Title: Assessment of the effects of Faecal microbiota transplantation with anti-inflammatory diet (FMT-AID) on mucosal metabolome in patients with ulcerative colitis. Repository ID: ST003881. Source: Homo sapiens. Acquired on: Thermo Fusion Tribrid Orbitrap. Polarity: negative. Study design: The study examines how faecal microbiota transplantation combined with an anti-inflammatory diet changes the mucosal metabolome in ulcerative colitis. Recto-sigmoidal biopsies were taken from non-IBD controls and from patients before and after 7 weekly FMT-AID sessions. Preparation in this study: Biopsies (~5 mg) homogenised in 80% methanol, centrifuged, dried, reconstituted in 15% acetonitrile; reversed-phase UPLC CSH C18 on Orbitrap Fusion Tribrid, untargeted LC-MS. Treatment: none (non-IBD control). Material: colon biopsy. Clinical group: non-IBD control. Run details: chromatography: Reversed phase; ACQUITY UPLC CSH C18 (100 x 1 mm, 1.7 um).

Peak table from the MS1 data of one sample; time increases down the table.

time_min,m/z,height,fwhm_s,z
11.97,115.9343,1.7e4,36,-
11.97,330.8776,1.7e4,12,-
11.97,208.9215,1.7e4,28,-
11.97,156.9964,1.4e4,36,-
11.97,174.9604,1.4e4,30,-
11.97,114.9385,1.3e4,11,-
11.97,392.8701,1.3e4,28,-
11.97,369.1743,1.3e4,41,-
11.97,396.8682,1.3e4,9,-
11.97,514.2851,1.2e4,14,-
11.97,174.9820,1.2e4,50,-
12.00,198.9227,1.0e5,12,-
12.00,180.8620,9.3e4,12,-
12.00,154.9327,7.9e4,14,-
12.00,178.8650,7.7e4,12,-
12.00,136.8721,7.4e4,12,-
12.00,134.8751,5.9e4,12,-
12.00,200.9196,5.8e4,14,-
12.00,133.9234,5.6e4,48,-
12.00,266.9102,5.3e4,14,-
12.00,202.9184,4.0e4,12,-
12.00,110.9428,3.7e4,14,-
12.00,144.9039,3.4e4,12,-
12.00,158.9284,3.0e4,14,-
12.00,268.9071,3.0e4,11,-
12.00,91.0135,2.9e4,16,-
12.00,182.8589,2.7e4,14,-
12.00,146.9008,2.6e4,14,-
12.00,270.9059,2.5e4,11,-
12.00,334.8977,2.4e4,12,-
12.00,258.8784,2.4e4,11,-
12.00,262.9119,2.4e4,41,-
12.00,172.8319,2.3e4,34,-
12.00,182.8608,2.3e4,12,-
12.00,256.8814,2.2e4,14,-
12.00,138.8690,2.2e4,12,-
12.00,458.8617,2.1e4,27,-
12.00,115.9230,1.9e4,27,-
12.00,138.8708,1.8e4,12,-
12.00,304.0399,1.8e4,28,-
12.00,402.8851,1.7e4,12,-
12.00,100.9452,1.7e4,32,-
12.00,184.8579,1.6e4,9,-
12.00,115.9350,1.6e4,32,-
12.00,192.8898,1.6e4,9,-
12.00,140.8678,1.4e4,7,-
12.00,182.9000,1.4e4,53,-
12.00,336.8946,1.2e4,12,-
12.00,332.8765,1.1e4,7,-
12.00,114.9491,1.0e4,27,-
12.00,318.8519,9.8e3,9,-
12.00,83.9307,9.6e3,48,-
12.00,278.8750,9.1e3,12,-
12.00,124.8944,8.0e3,37,-
12.03,372.9016,9.3e4,41,-
12.03,168.8362,8.5e4,23,-
12.03,102.9318,7.6e4,46,-
12.03,172.8302,7.1e4,20,-
12.03,287.6119,2.9e4,25,-
12.03,174.8290,2.5e4,23,-
12.03,328.8896,2.2e4,30,-
12.03,367.1586,2.1e4,34,-
12.03,100.9259,1.8e4,57,-
12.03,136.8944,1.7e4,46,-
12.03,159.9468,1.4e4,36,-
12.03,174.8272,1.4e4,18,-
12.03,502.8597,1.3e4,36,-
12.03,218.9724,1.2e4,14,-
12.03,262.0700,1.2e4,23,-
12.03,126.9791,1.1e4,28,-
12.06,440.8891,6.6e4,41,-
12.06,154.9741,5.3e4,39,-
12.06,328.9039,4.0e4,36,-
12.06,166.9941,3.3e4,28,-
12.06,117.9248,2.1e4,44,-
12.06,311.9346,1.4e4,41,-
12.06,299.9193,1.2e4,60,-
12.06,264.9346,1.0e4,14,-
12.06,396.8772,1.0e4,27,-
12.06,318.8751,8.8e3,25,-
12.09,244.9716,5.1e4,21,-
12.09,300.9023,4.4e4,64,-
12.09,390.8744,2.8e4,32,-
12.09,238.0776,2.7e4,28,-
12.09,203.4988,1.7e4,30,-
12.09,330.8993,1.5e4,37,-
12.09,327.9213,1.3e4,36,-
12.09,250.8877,8.6e3,23,-
12.12,198.9316,5.2e4,43,-
12.12,185.0383,4.0e4,27,-
12.12,315.1274,2.9e4,27,2
12.12,204.9567,2.3e4,32,-
12.12,576.8641,2.2e4,34,-
12.12,396.8913,2.1e4,34,-
12.12,294.8854,1.6e4,66,-
12.12,323.1248,1.6e4,27,-
12.12,142.9289,1.6e4,73,-
12.12,240.0751,1.4e4,28,-
12.12,266.9192,1.2e4,32,-
12.12,267.5458,1.2e4,21,-
12.12,254.0726,1.2e4,21,-
12.12,414.8899,1.1e4,28,-
12.12,288.1135,1.0e4,11,-
12.12,288.6198,9.9e3,11,-
12.12,316.1351,9.9e3,23,-
12.12,296.6172,9.5e3,7,-
12.12,334.9066,8.2e3,20,-
12.15,246.0751,6.5e4,25,2
12.15,270.9709,3.1e4,23,-
12.15,242.9759,2.9e4,21,-
12.15,233.0573,2.4e4,37,-
12.15,294.9538,2.3e4,23,-
12.15,266.0180,2.2e4,28,-
12.15,259.9338,2.1e4,44,-
12.15,245.5649,1.8e4,21,-
12.15,258.0205,1.8e4,28,-
12.15,233.0672,1.7e4,21,-
12.15,320.9533,1.5e4,18,-
12.15,266.0532,1.3e4,23,-
12.15,216.9767,1.3e4,23,-
12.15,251.0309,1.3e4,21,-
12.15,203.9950,9.5e3,23,-
12.15,162.9339,7.6e3,25,-
12.15,200.8589,6.7e3,16,-
12.18,446.9060,5.1e4,48,-
12.18,266.0362,4.9e4,25,2
12.18,192.9934,4.8e4,27,-
12.18,514.8935,2.9e4,41,-
12.18,248.0725,2.2e4,20,-
12.18,224.0619,2.1e4,30,-
12.18,436.8772,1.7e4,46,-
12.18,323.0288,1.5e4,64,-
12.18,302.8993,1.5e4,71,-
12.18,394.8917,1.4e4,44,-
12.18,374.9066,1.4e4,43,-
12.18,570.8470,1.3e4,36,-
12.18,247.0647,1.1e4,20,-
12.18,362.8728,1.1e4,52,-
12.18,526.8491,1.0e4,25,-
12.18,442.8940,9.9e3,27,-
12.18,308.9163,9.6e3,28,-
12.18,181.9767,9.5e3,32,-
12.18,482.8771,9.5e3,18,-
12.21,202.9970,1.1e5,27,-
12.21,140.9860,9.8e4,62,-
12.21,231.0515,6.5e4,27,2
12.21,232.9148,6.3e4,76,-
12.21,267.0440,5.8e4,25,-
12.21,508.8765,3.9e4,37,-
12.21,368.8897,3.1e4,48,-
12.21,100.9355,1.6e4,43,-
12.21,115.9233,1.6e4,34,-
12.21,430.8603,1.2e4,52,-
12.21,116.9141,1.2e4,36,-
12.21,164.9985,1.1e4,16,-
12.21,644.8514,1.0e4,27,-
12.21,395.9087,8.7e3,27,-
12.21,254.0543,7.7e3,9,-
12.24,90.9937,3.4e4,60,-
12.24,306.9193,2.6e4,53,-
12.24,452.9231,1.6e4,36,-
12.24,240.9288,1.3e4,59,-
12.24,202.9609,1.2e4,43,-
12.24,259.0104,1.1e4,21,-
12.24,249.9640,7.8e3,11,-
12.27,238.9318,3.4e4,66,-
12.27,130.0872,3.2e4,135,-
12.27,280.9381,2.2e4,32,-
12.27,150.9828,2.1e4,50,-
12.27,188.9028,1.3e4,43,-
12.27,582.8810,1.2e4,48,-
12.27,236.0256,9.8e3,12,-
12.27,246.0625,9.5e3,16,-
12.27,178.9631,8.5e3,36,-
12.27,130.9572,8.1e3,28,-
12.30,178.9777,1.1e5,59,-
12.30,215.9218,8.1e4,30,-
12.30,228.9603,3.3e4,48,-
12.30,284.8778,1.5e4,30,-
12.30,174.9605,1.2e4,75,-
12.30,314.0553,1.0e4,32,-
12.30,104.9288,8.5e3,12,-
12.30,138.8899,7.1e3,21,-
12.33,185.9112,2.2e4,30,-
12.33,306.9377,1.9e4,39,-
12.33,253.9189,1.6e4,43,-
12.33,339.8779,1.1e4,30,-
12.33,116.9263,1.0e4,12,-
12.33,504.8647,1.0e4,43,-
12.36,90.9940,3.2e4,30,-
12.36,349.9067,1.1e4,36,-
12.36,331.8463,9.6e3,30,-
12.36,159.1026,9.4e3,28,-
12.36,243.8900,9.3e3,48,-
12.36,240.0807,8.4e3,36,-
12.36,290.8736,7.9e3,14,-
12.36,241.0121,7.0e3,14,-
12.36,114.0559,6.8e3,39,-
12.39,234.9119,2.1e4,64,-
12.39,216.9219,9.2e3,21,-
12.39,126.8809,9.2e3,57,-
12.42,207.9676,2.1e4,39,-
12.42,370.8868,1.4e4,52,-
12.42,122.9753,8.3e3,18,-
12.45,104.9537,6.0e4,82,-
12.45,146.9232,3.8e4,21,-
12.45,112.9877,1.2e4,55,-
12.45,176.8842,8.8e3,48,-
12.45,131.9514,8.8e3,46,-
12.45,261.9395,8.3e3,50,-
12.45,296.8904,8.2e3,18,-
12.45,237.0617,8.1e3,11,-
12.45,236.8577,7.9e3,27,-
12.45,228.9030,5.6e3,14,-
12.48,91.0134,3.7e4,7,-
12.48,121.9439,2.6e4,78,-
12.48,351.9051,1.1e4,48,-
12.48,121.9045,1.1e4,64,-
12.48,257.0069,1.0e4,66,-
12.50,322.1145,2.1e4,109,-
12.50,289.9343,1.9e4,55,-
12.50,222.9503,1.9e4,75,-
12.50,271.9294,1.5e4,53,-
12.50,233.8611,1.4e4,34,-
12.50,213.8798,9.4e3,36,-
12.50,235.8582,8.4e3,25,-
12.50,164.0716,6.7e3,23,-
12.53,193.9519,2.7e4,57,-
12.53,92.9278,2.6e4,57,-
12.53,138.9800,2.6e4,71,-
12.53,219.9516,2.6e4,59,-
12.53,547.9575,2.5e4,28,-
12.53,174.8871,2.2e4,64,-
12.53,342.0597,2.0e4,52,-
12.53,94.9249,1.7e4,59,-
12.53,207.0147,1.7e4,77,-
12.53,154.8984,1.4e4,52,-
12.53,279.8667,1.4e4,37,-
12.53,329.8492,1.2e4,34,-
12.53,281.8636,1.2e4,41,-
12.53,438.5666,9.5e3,50,-
12.53,269.8380,8.9e3,23,-
12.53,271.8350,8.9e3,27,-
12.56,119.9468,7.5e4,73,-
12.56,119.9074,3.0e4,80,-
12.56,136.8629,2.1e4,23,-
12.56,171.8317,1.1e4,12,-
12.56,226.9963,1.1e4,57,-
12.56,658.9863,8.2e3,37,-
12.56,289.8955,7.8e3,30,-
12.59,211.9181,5.3e4,53,-
12.59,201.8892,2.5e4,43,-
12.59,213.9151,1.9e4,57,-
12.59,203.8863,1.7e4,48,-
12.59,346.0560,1.1e4,55,-
12.59,112.9877,1.0e4,14,-
12.59,281.8543,7.3e3,46,-
12.62,219.8454,6.3e4,55,-
12.62,221.8425,4.0e4,57,-
12.62,177.9569,3.2e4,69,-
12.62,325.5372,1.6e4,44,-
12.62,135.8946,1.5e4,41,-
12.62,187.8738,1.5e4,53,-
12.62,223.8396,8.8e3,23,-
12.65,317.8305,2.0e4,55,-
12.65,327.8594,1.5e4,87,-
12.68,265.8510,6.7e4,61,-
12.68,267.8481,5.3e4,57,-
12.68,166.9243,5.3e4,89,-
12.68,165.8943,1.6e4,75,-
12.68,171.8317,1.3e4,9,-
12.68,172.8678,1.0e4,70,-
12.68,299.9243,9.9e3,55,-
12.68,269.8451,9.6e3,48,-
12.68,143.9351,9.3e3,20,-
12.68,305.0182,8.1e3,14,-
12.68,221.0104,8.1e3,23,-
12.68,136.9097,6.8e3,52,-
12.68,168.0301,6.3e3,14,-
12.71,134.8945,1.2e5,64,-
12.71,163.8973,4.4e4,77,-
12.71,217.8656,3.9e4,55,-
12.71,167.8366,3.7e4,44,-
12.71,136.8916,3.7e4,68,-
12.71,259.8163,2.0e4,48,-
12.71,209.8338,1.6e4,50,-
12.71,229.0120,1.2e4,73,-
12.71,164.8361,9.0e3,61,-
12.71,112.9723,7.2e3,30,-
12.74,132.8677,7.8e4,73,-
12.74,257.8193,5.3e4,48,-
12.74,207.8368,4.8e4,50,-
12.74,134.8647,4.7e4,70,-
12.74,205.8397,4.3e4,52,-
12.74,160.8419,3.3e4,66,-
12.74,315.8335,3.2e4,60,-
12.74,134.8659,3.1e4,61,-
12.74,169.8335,3.0e4,46,-
12.74,136.8630,2.3e4,21,-
12.74,180.8996,2.0e4,84,-
12.74,155.8655,9.4e3,48,-
12.74,223.8489,8.3e3,34,-
12.74,195.8109,7.7e3,30,-
12.74,174.9818,6.8e3,52,-
12.74,362.0510,6.6e3,30,-
12.77,215.8685,6.4e4,57,-
12.77,91.0131,4.2e4,18,-
12.77,162.8390,2.8e4,68,-
12.77,116.9307,1.4e4,52,-
12.77,152.9253,8.9e3,14,-
12.77,182.8966,8.0e3,18,-
12.80,146.9232,3.2e4,11,-
12.80,135.9019,2.3e4,70,-
12.80,153.8685,1.3e4,57,-
12.80,189.8707,9.0e3,53,-
12.80,194.0540,8.8e3,62,-
12.80,174.9263,7.0e3,23,-
12.80,221.8518,6.9e3,27,-
12.80,492.8057,6.2e3,12,-
12.83,255.8222,5.3e4,50,-
12.83,231.8714,2.0e4,73,-
12.83,127.8701,1.2e4,53,-
12.83,257.9191,6.1e3,14,-
12.86,125.8730,1.9e4,57,-
12.86,170.8708,1.7e4,75,-
12.86,222.9473,1.1e4,70,-
12.86,174.8288,7.5e3,11,-
12.86,137.8989,7.3e3,59,-
12.86,200.0564,6.0e3,11,-
12.89,91.0058,2.5e4,12,-
12.89,146.9829,1.0e4,71,-
12.89,393.8498,7.7e3,43,-
12.92,116.9313,9.5e3,28,-
12.92,361.8724,9.3e3,32,-
12.92,652.0816,8.9e3,30,-
12.95,617.9597,1.2e4,84,-
12.95,143.9342,9.5e3,34,-
12.95,338.8745,7.9e3,46,-
12.95,351.1128,6.3e3,12,-
12.95,187.9418,5.5e3,12,-
12.98,185.8750,1.0e4,55,-
12.98,219.8627,7.9e3,43,-
12.98,158.9409,6.3e3,14,-
12.98,223.9021,5.9e3,16,-
13.01,91.0134,3.1e4,12,-
13.01,146.9232,3.0e4,14,-
13.01,231.8806,8.3e3,41,-
13.01,362.8736,5.7e3,21,-
13.04,170.9442,8.3e3,27,-
13.04,439.8886,8.1e3,14,-
13.07,297.8619,6.7e3,54,-
13.10,154.9186,9.3e3,55,-
13.13,183.0662,7.1e3,14,-
13.13,389.0687,5.7e3,28,-
13.16,91.0129,3.6e4,18,-
13.16,676.0928,6.8e3,41,-
13.16,139.0148,6.3e3,22,-
13.16,177.0556,6.3e3,25,-
13.19,136.8629,1.4e4,15,-
13.19,307.8963,5.7e3,12,-
13.22,105.0190,9.0e3,25,-
13.22,379.8210,7.2e3,25,-
13.25,90.9943,2.9e4,7,-
13.25,116.9314,9.1e3,7,-
13.25,155.0712,7.0e3,39,-
13.25,200.0564,5.7e3,16,-
13.27,91.0131,3.5e4,9,-
13.27,185.9161,5.4e3,22,-
13.30,343.8674,8.4e3,77,-
13.30,588.0754,6.5e3,38,-
13.30,202.9609,5.9e3,14,-
13.30,567.0527,5.3e3,18,-
13.34,201.1132,7.6e3,11,-
13.37,90.9940,4.1e4,7,-
13.37,112.9879,8.1e3,29,-
13.43,105.0188,1.1e4,12,-
13.43,114.0559,6.4e3,36,-
13.43,167.0713,5.3e3,14,-
13.46,91.0132,3.8e4,21,-
13.49,154.9749,2.1e4,39,-
13.49,127.0035,6.3e3,43,-
13.52,574.7598,6.4e3,9,-
13.55,333.8957,6.0e3,20,-
13.55,588.0752,5.9e3,12,-
13.55,495.8460,5.5e3,27,-
13.58,116.9309,9.5e3,25,-
13.58,257.0069,5.7e3,14,-
13.61,174.9604,7.6e3,20,-
13.63,162.0488,6.3e3,61,-
13.63,205.0871,5.9e3,7,-
13.63,316.9064,5.8e3,14,-
13.63,170.9442,5.6e3,12,-
13.63,389.0688,4.8e3,21,-
13.66,91.0011,2.3e4,11,-
13.66,154.9749,1.8e4,11,-
13.66,166.0590,6.0e3,20,-
13.69,330.8994,6.4e3,16,-
13.69,204.9425,6.2e3,12,-
13.69,139.0148,5.0e3,25,-
13.75,123.0279,5.3e3,20,-
13.78,259.9096,5.4e3,20,-
13.84,91.0060,2.4e4,7,-
13.93,90.9935,2.8e4,9,-
